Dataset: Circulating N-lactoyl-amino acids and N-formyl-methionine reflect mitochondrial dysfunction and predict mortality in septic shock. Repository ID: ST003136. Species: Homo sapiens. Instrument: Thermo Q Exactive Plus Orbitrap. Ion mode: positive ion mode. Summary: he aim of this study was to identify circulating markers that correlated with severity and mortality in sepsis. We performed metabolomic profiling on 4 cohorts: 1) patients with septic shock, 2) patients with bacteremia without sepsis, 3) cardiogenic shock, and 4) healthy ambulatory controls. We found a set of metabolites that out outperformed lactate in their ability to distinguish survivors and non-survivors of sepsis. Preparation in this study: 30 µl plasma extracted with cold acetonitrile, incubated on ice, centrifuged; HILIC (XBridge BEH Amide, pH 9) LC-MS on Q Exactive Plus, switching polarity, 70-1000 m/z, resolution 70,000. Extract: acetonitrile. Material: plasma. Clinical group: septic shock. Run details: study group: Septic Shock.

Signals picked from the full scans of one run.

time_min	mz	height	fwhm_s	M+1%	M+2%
5.48	920.755	3.8e5	9	-	-
5.48	922.754	3.3e5	5	-	-
5.48	586.812	3.0e5	14	-	-
5.48	717.745	2.9e5	7	-	-
5.48	735.716	2.9e5	9	-	-
5.48	624.749	2.9e5	7	-	-
5.48	716.747	2.8e5	7	-	-
5.48	736.713	2.7e5	7	70	-
5.48	806.669	2.6e5	10	-	-
5.48	706.694	2.4e5	6	-	-
5.48	416.894	2.3e5	7	-	-
5.48	526.772	2.3e5	14	-	-
5.48	687.725	2.3e5	12	-	-
5.48	618.770	2.2e5	8	-	-
5.48	188.935	2.1e5	16	-	-
5.48	814.722	2.1e5	6	-	-
5.48	514.832	2.1e5	10	-	-
5.48	638.737	2.0e5	8	-	-
5.48	883.680	2.0e5	10	-	-
5.48	416.855	2.0e5	14	-	-
5.48	902.648	1.9e5	10	-	-
5.48	785.704	1.9e5	12	-	-
5.48	222.899	1.9e5	14	-	-
5.48	715.748	1.9e5	9	-	-
5.48	637.738	1.8e5	10	-	-
5.48	686.727	1.8e5	10	-	-
5.48	124.923	1.8e5	13	-	-
5.48	356.855	1.7e5	15	-	-
5.48	514.872	1.7e5	10	-	-
5.48	315.878	1.6e5	12	-	-
5.48	310.847	1.2e5	9	-	-
5.48	121.916	9.3e4	14	-	-
5.48	276.868	7.9e4	5	-	-
5.50	318.878	9.9e5	13	10	30
5.50	434.866	8.7e5	10	-	-
5.50	862.713	8.7e5	9	37	70
5.50	220.901	5.8e5	16	-	-
5.50	414.897	5.8e5	13	-	-
5.50	762.957	5.4e5	5	-	-
5.50	666.979	3.8e5	6	-	-
5.50	728.799	3.7e5	9	-	-
5.50	138.933	2.7e5	14	-	-
5.50	306.901	2.6e5	14	-	-
5.50	826.774	2.5e5	9	-	-
5.50	432.851	2.2e5	14	-	-
5.50	236.903	2.0e5	12	-	-
5.50	404.878	1.9e5	9	-	-
5.50	308.849	1.9e5	10	-	-
5.50	572.780	1.8e5	12	-	-
5.50	834.688	1.8e5	5	85	-
5.50	612.808	1.7e5	9	-	-
5.50	768.735	1.6e5	7	-	-
5.50	236.928	1.6e5	7	-	-
5.50	617.771	1.5e5	8	-	-
5.50	632.801	1.3e5	12	-	-
5.50	632.822	1.1e5	6	-	-
5.52	207.978	6.6e5	7	-	-
5.52	461.895	6.3e5	6	-	-
5.52	77.927	5.1e5	15	-	-
5.52	756.837	4.6e5	5	-	-
5.52	695.784	3.9e5	7	-	-
5.52	376.824	3.3e5	15	-	-
5.52	303.879	2.8e5	5	-	-
5.52	474.802	2.5e5	13	-	-
5.52	368.926	2.4e5	6	-	-
5.52	366.910	2.3e5	7	-	-
5.52	562.862	2.3e5	6	-	-
5.52	670.759	2.2e5	10	-	-
5.52	854.814	2.1e5	6	-	-
5.52	894.748	2.1e5	5	-	-
5.52	172.973	1.9e5	5	-	-
5.52	265.035	1.9e5	5	-	-
5.52	86.909	1.7e5	10	-	-
5.52	83.222	1.6e5	10	-	-
5.52	634.783	1.3e5	6	-	-
5.52	501.830	1.2e5	5	-	-
5.52	246.899	1.1e5	12	-	-
5.54	319.910	1.1e6	7	-	-
5.54	349.089	1.0e6	6	-	-
5.54	393.957	1.0e6	5	-	-
5.54	295.980	9.4e5	5	-	-
5.54	687.888	7.4e5	5	-	-
5.54	404.865	7.0e5	7	-	-
5.54	464.905	7.0e5	7	-	-
5.54	224.943	6.8e5	6	-	-
5.54	286.956	6.7e5	14	-	-
5.54	401.855	6.6e5	7	-	-
5.54	298.990	6.2e5	5	-	-
5.54	396.967	5.2e5	5	-	-
5.54	589.910	5.2e5	5	-	-
5.54	244.901	5.1e5	12	-	-
5.54	753.828	4.8e5	6	-	-
5.54	221.933	4.5e5	7	-	-
5.54	690.897	4.4e5	5	-	-
5.54	390.947	4.3e5	5	-	-
5.54	324.918	4.0e5	5	-	-
5.54	689.887	3.9e5	5	-	-
5.54	491.934	3.6e5	5	-	-
5.54	292.970	3.6e5	5	-	-
5.54	502.841	3.5e5	6	-	-
5.54	499.832	3.2e5	7	-	-
5.54	109.917	3.1e5	12	-	-
5.54	758.836	3.1e5	6	-	-
5.54	591.908	3.1e5	5	-	-
5.54	755.826	3.0e5	6	-	-
5.54	406.863	3.0e5	5	-	-
5.54	796.772	2.9e5	5	-	-
5.54	698.796	2.8e5	6	-	-
5.54	321.908	2.7e5	6	-	-
5.54	684.877	2.6e5	5	-	-
5.54	597.809	2.2e5	6	-	-
5.54	564.881	2.1e5	5	-	-
5.54	851.805	2.0e5	5	-	-
5.54	363.900	2.0e5	6	-	-
5.54	793.762	2.0e5	5	-	-
5.54	365.916	2.0e5	6	-	-
5.54	114.893	1.8e5	20	-	-
5.54	559.852	1.8e5	5	-	-
5.54	504.839	1.7e5	6	-	-
5.54	891.738	1.7e5	5	-	-
5.54	268.946	1.6e5	17	-	-
5.54	697.783	1.4e5	6	-	-
5.54	534.804	1.4e5	16	-	-
5.54	176.797	1.2e5	15	-	-
5.54	91.054	9.8e4	20	-	-
5.56	387.045	8.8e5	6	-	-
5.56	139.941	8.6e5	14	-	-
5.56	522.978	8.6e5	5	-	-
5.56	177.879	8.3e5	19	-	-
5.56	136.947	8.2e5	14	-	-
5.56	112.896	7.7e5	18	-	-
5.56	328.160	5.7e5	5	-	-
5.56	291.887	5.4e5	15	-	-
5.56	338.002	5.1e5	3	-	-
5.56	136.949	4.1e5	15	-	-
5.56	620.954	4.1e5	5	-	-
5.56	334.991	3.8e5	5	-	-
5.56	294.879	3.8e5	13	-	-
5.56	332.911	3.5e5	14	-	-
5.56	176.882	3.4e5	17	-	-
5.56	426.999	2.9e5	5	-	-
5.56	718.933	2.9e5	5	-	-
5.56	441.958	2.8e5	6	-	-
5.56	524.976	2.8e5	5	-	-
5.56	343.921	2.6e5	5	-	-
5.56	206.946	2.5e5	15	-	-
5.56	332.920	2.3e5	13	-	-
5.56	305.063	2.3e5	5	-	-
5.56	138.933	2.2e5	8	-	-
5.56	175.049	2.0e5	5	-	-
5.56	443.877	1.9e5	5	-	-
5.56	293.885	1.6e5	15	-	-
5.56	124.087	1.6e5	12	-	-
5.56	561.870	1.5e5	5	-	-
5.56	234.936	1.5e5	15	-	-
5.56	332.926	1.2e5	13	-	-
5.56	338.888	1.2e5	12	-	-
5.58	343.981	1.0e6	6	-	-
5.58	501.919	8.2e5	6	-	-
5.58	245.944	8.2e5	7	-	-
5.58	599.896	7.4e5	6	-	-
5.58	405.940	6.2e5	5	-	-
5.58	697.872	5.5e5	5	-	-
5.58	176.867	5.5e5	19	-	-
5.58	308.984	4.4e5	5	-	-
5.58	133.074	3.4e5	5	-	-
5.58	171.030	3.3e5	6	-	-
5.58	601.894	3.3e5	5	-	-
5.58	699.872	3.2e5	5	-	-
5.58	503.917	3.0e5	5	-	-
5.58	84.911	2.9e5	20	-	-
5.58	213.005	2.7e5	5	-	-
5.58	155.041	2.1e5	5	-	-
5.58	208.986	2.1e5	5	-	-
5.58	539.935	2.0e5	5	-	-
5.58	140.942	1.9e5	14	-	-
5.58	263.955	1.9e5	6	-	-
5.58	345.979	1.8e5	6	-	-
5.58	626.746	1.2e5	14	-	-
5.58	278.848	1.1e5	8	-	-
5.59	708.692	1.6e5	14	-	-
5.59	140.918	1.4e5	17	-	-
5.59	669.739	1.4e5	14	-	-
5.59	72.081	1.1e5	13	-	-
5.59	672.717	8.3e4	7	-	-
5.61	114.066	7.0e5	14	-	-
5.61	276.850	5.5e5	17	-	-
5.61	254.930	5.4e5	7	-	-
5.61	630.780	5.3e5	15	-	-
5.61	176.883	5.2e5	17	-	-
5.61	332.816	4.7e5	19	-	-
5.61	474.783	3.3e5	16	-	-
5.61	532.806	3.2e5	7	-	-
5.61	339.138	3.0e5	3	-	-
5.61	378.150	2.8e5	5	-	-
5.61	474.764	2.4e5	7	-	-
5.61	176.865	2.1e5	17	-	-
5.61	336.852	2.0e5	19	-	-
5.61	572.760	2.0e5	16	-	-
5.61	390.859	1.8e5	14	-	-
5.61	722.724	1.6e5	12	-	-
5.61	79.990	1.6e5	20	-	-
5.61	85.040	1.1e5	9	-	-
5.61	391.284	1.0e5	10	-	-
5.61	434.829	9.7e4	6	-	-
5.61	256.300	8.2e4	9	-	-
5.61	204.870	6.5e4	5	-	-
5.63	396.022	1.1e6	6	13	22
5.63	503.055	9.0e5	5	-	-
5.63	138.919	7.1e5	20	-	-
5.63	178.951	6.5e5	7	-	-
5.63	182.945	5.8e5	9	-	-
5.63	493.999	5.4e5	5	-	-
5.63	412.764	4.0e5	8	-	-
5.63	428.795	3.7e5	17	-	-
5.63	376.806	3.3e5	19	-	-
5.63	276.928	3.3e5	6	-	-
5.63	601.032	3.1e5	3	-	-
5.63	98.926	2.3e5	17	-	-
5.63	489.907	2.2e5	5	-	-
5.63	572.741	2.0e5	6	-	-
5.63	766.712	1.9e5	8	-	-
5.63	510.740	1.7e5	17	-	-
5.63	176.887	1.4e5	17	-	-
5.63	512.739	1.1e5	5	-	-
5.63	534.785	1.1e5	7	-	-
5.63	111.055	1.1e5	9	-	-
5.63	528.771	1.0e5	7	-	-
5.63	332.056	9.9e4	6	-	-
5.63	105.110	7.8e4	7	-	-
5.65	477.263	7.4e5	5	-	-
5.65	293.954	5.3e5	6	-	-
5.65	391.931	3.7e5	5	-	-
5.65	414.762	1.7e5	19	-	-
5.65	336.001	1.1e5	5	-	-
5.67	232.842	7.9e5	8	-	-
5.67	74.060	7.3e5	8	-	-
5.67	276.831	5.4e5	9	-	-
5.67	233.933	5.1e5	6	-	-
5.67	294.100	2.6e5	7	-	-
5.67	234.840	2.1e5	7	-	-
5.67	222.940	2.0e5	6	-	-
5.67	476.744	2.0e5	6	-	-
5.67	331.910	1.9e5	6	-	-
5.67	201.065	1.6e5	7	-	-
5.67	111.148	1.3e5	5	-	-
5.67	100.076	1.1e5	10	-	-
5.67	476.762	1.1e5	10	-	-
5.67	338.831	1.1e5	6	-	-
5.69	314.787	9.1e5	7	-	-
5.69	170.163	6.6e5	7	-	-
5.69	355.011	6.4e5	6	-	-
5.69	332.274	4.2e5	5	-	-
5.69	392.967	4.0e5	6	-	-
5.69	376.787	3.9e5	7	-	-
5.69	316.785	3.4e5	7	-	-
5.69	341.330	2.7e5	5	-	-
5.69	172.166	2.5e5	6	-	-
5.69	163.109	2.1e5	5	-	-
5.69	414.743	2.0e5	5	-	-
5.69	370.753	1.8e5	5	-	-
5.69	278.829	1.6e5	6	-	-
5.69	378.785	1.6e5	7	-	-
5.69	103.039	1.1e5	5	-	-
5.71	172.071	9.3e4	12	-	-
5.71	160.133	7.8e4	5	-	-
5.71	125.071	7.6e4	9	-	-
5.73	180.003	1.1e6	3	-	-
5.73	151.951	7.2e5	4	-	-
5.75	299.983	9.6e5	3	-	-
5.75	301.990	8.1e5	5	-	-
5.75	488.913	6.8e5	3	-	-
5.75	255.032	5.7e5	5	-	-
5.75	244.960	5.6e5	6	-	-
5.75	414.897	5.3e5	7	-	-
5.75	165.100	5.1e5	10	-	-
5.75	578.903	4.4e5	6	-	-
5.75	339.038	3.5e5	6	-	-
5.75	192.074	3.5e5	6	-	-
5.75	125.021	3.3e5	7	-	-
5.75	98.058	3.1e5	3	-	-
5.75	266.109	3.0e5	7	-	-
5.75	81.045	2.6e5	7	-	-
5.75	361.019	2.2e5	8	-	-
5.77	546.955	9.5e5	8	-	-
5.77	309.977	8.4e5	5	-	-
5.77	244.006	8.4e5	6	-	-
5.77	204.013	7.6e5	5	-	-
5.77	718.948	7.6e5	6	-	-
5.77	134.019	6.9e5	6	-	-
5.77	275.154	6.7e5	8	-	-
5.77	628.958	5.8e5	6	-	-
5.77	266.097	5.2e5	6	-	-
5.77	137.029	5.2e5	7	-	-
5.77	257.143	3.8e5	5	-	-
5.77	882.954	3.4e5	8	-	-
5.77	154.059	2.2e5	6	-	-
5.77	214.056	2.1e5	21	-	-
5.77	816.925	2.0e5	14	-	-
5.79	450.021	1.0e6	6	-	-
5.79	368.019	9.3e5	5	-	-
5.79	448.015	9.0e5	6	-	-
5.79	532.024	8.1e5	6	-	-
5.79	530.018	8.0e5	6	-	-
5.79	366.012	6.7e5	6	-	-
5.79	800.950	6.5e5	6	-	-
5.79	776.988	6.3e5	6	-	-
5.79	389.973	5.6e5	5	-	-
5.79	710.961	5.5e5	9	-	-
5.79	612.021	5.2e5	6	-	-
5.79	657.979	5.1e5	9	50	-
5.79	614.027	4.8e5	6	-	-
5.79	694.024	4.1e5	5	-	-
5.79	328.035	3.7e5	7	-	-
5.79	792.964	3.7e5	9	-	-
5.79	696.030	3.6e5	6	-	-
5.79	555.985	3.6e5	8	-	-
5.79	763.942	3.2e5	10	-	-
5.79	635.982	3.2e5	5	-	-
5.79	637.988	3.1e5	5	-	-
5.79	553.979	3.1e5	5	-	-
5.79	246.032	2.8e5	6	-	-
5.79	298.025	2.5e5	6	-	-
5.79	693.920	1.8e5	5	-	-
5.81	694.987	1.1e6	8	-	-
5.81	907.982	9.0e5	8	-	-
5.81	575.976	8.8e5	7	-	-
5.81	418.988	8.1e5	17	-	-
5.81	172.980	6.8e5	31	-	-
5.81	937.002	5.5e5	8	-	-
5.81	268.975	5.4e5	30	-	-
5.81	616.977	4.9e5	8	-	-
5.81	269.144	4.8e5	10	-	-
5.81	739.982	4.6e5	5	-	-
5.81	681.939	4.4e5	9	-	-
5.81	669.959	4.1e5	10	-	-
5.81	751.962	3.9e5	7	-	-
5.81	858.992	3.6e5	8	-	-
5.81	874.966	3.1e5	8	-	-
5.81	804.943	2.5e5	6	-	-
5.81	576.477	2.5e5	7	-	-
5.81	833.965	2.5e5	6	-	-
5.81	301.035	2.4e5	10	-	-
5.81	824.969	2.0e5	8	-	-
5.83	825.979	1.0e6	14	-	-
5.83	356.977	9.6e5	6	-	-
5.83	744.477	9.2e5	11	-	-
5.83	691.495	8.1e5	8	45	-
5.83	90.977	7.6e5	32	-	-
5.83	662.474	6.9e5	20	-	-
5.83	181.008	6.7e5	6	-	-
5.83	720.015	5.9e5	7	-	-
5.83	773.499	5.7e5	7	49	-
5.83	438.981	5.6e5	6	-	-
5.83	500.991	5.5e5	15	-	-
5.83	960.963	5.2e5	15	-	-
5.83	520.984	4.8e5	5	-	-
5.83	867.482	4.7e5	6	-	-
5.83	698.981	3.9e5	7	-	-
5.83	582.994	3.9e5	13	-	-
5.83	84.555	3.7e5	7	-	-
5.83	838.461	3.4e5	17	-	-
5.83	722.941	3.3e5	7	-	-
5.83	87.218	2.7e5	13	-	-
5.83	80.948	2.4e5	15	-	-
5.83	745.622	2.4e5	30	-	-
5.83	554.999	2.4e5	15	-	-
5.83	810.915	2.2e5	5	-	-
5.83	640.938	2.0e5	6	-	-
5.83	715.957	2.0e5	13	-	-
5.83	927.948	2.0e5	5	-	-
5.83	87.749	1.7e5	26	-	-
5.85	854.999	7.5e5	8	-	-
5.85	128.948	7.4e5	10	-	-
5.85	878.961	7.1e5	9	-	-
5.85	336.985	7.0e5	17	-	-
5.85	228.022	6.9e5	17	-	-
5.85	703.475	6.6e5	15	-	-
5.85	785.478	6.3e5	8	-	-
5.85	802.017	6.1e5	8	62	-
5.85	896.001	5.1e5	13	56	-
5.85	365.105	4.5e5	6	-	-
5.85	814.499	4.2e5	8	-	-
5.85	949.484	3.7e5	8	176	-
5.85	244.954	3.7e5	21	-	-
5.85	78.107	3.6e5	11	-	-
5.85	884.020	3.6e5	11	-	-
5.85	989.984	3.4e5	13	-	-
5.85	920.464	3.2e5	16	-	-
5.85	505.954	3.2e5	7	-	-
5.85	964.956	2.9e5	10	-	-
5.85	855.501	2.8e5	11	-	-
5.85	961.465	2.6e5	15	-	-
5.85	108.249	1.9e5	10	-	-
5.85	606.955	1.8e5	29	-	-
5.87	485.986	9.5e5	15	-	-
5.87	187.002	7.9e5	21	-	-
5.87	87.977	7.5e5	32	-	-
5.87	908.482	6.0e5	8	-	-
5.87	351.024	6.0e5	31	-	-
